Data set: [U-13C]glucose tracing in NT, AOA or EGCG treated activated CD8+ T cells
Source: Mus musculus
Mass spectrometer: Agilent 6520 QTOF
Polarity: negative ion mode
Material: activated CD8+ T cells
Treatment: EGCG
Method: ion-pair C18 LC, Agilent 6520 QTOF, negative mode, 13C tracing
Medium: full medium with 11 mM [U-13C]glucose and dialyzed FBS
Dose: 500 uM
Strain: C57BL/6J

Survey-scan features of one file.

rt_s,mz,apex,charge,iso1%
352,918.352,1.2e3,-,-
352,1292.077,1.3e3,1,82
353,882.366,3.0e3,-,-
353,1261.100,1.2e3,-,-
353,732.474,3.2e3,-,-
353,744.483,1.3e3,-,-
353,737.468,4.1e3,-,-
353,824.407,4.1e3,-,-
353,767.447,3.7e3,-,-
353,390.710,3.0e3,-,-
353,822.409,2.8e3,-,-
353,1378.012,1.6e3,-,-
353,1176.159,1.4e3,-,-
353,740.467,4.4e3,-,-
353,1024.268,3.3e3,1,29
353,939.326,2.1e3,-,-
353,1027.266,2.1e3,-,-
353,1202.142,1.6e3,-,-
353,705.493,1.6e3,-,-
353,1114.202,1.4e3,-,-
353,1263.097,1.4e3,1,104
354,677.511,4.4e3,-,-
354,908.349,3.6e3,1,55
354,1086.221,3.1e3,1,64
354,1058.242,2.1e3,-,-
354,672.517,1.9e3,-,-
354,1380.011,1.8e3,-,-
354,1085.221,1.7e3,-,-
354,788.435,1.7e3,-,-
354,762.454,1.5e3,-,-
354,1092.222,1.5e3,-,-
354,938.328,1.5e3,-,-
354,1022.270,1.4e3,-,-
354,710.493,1.1e3,-,-
354,1352.034,1.1e3,-,-
354,683.515,1.1e3,-,-
354,966.308,4.1e3,-,-
354,823.408,3.5e3,-,-
354,940.324,2.7e3,-,-
354,851.388,2.4e3,-,-
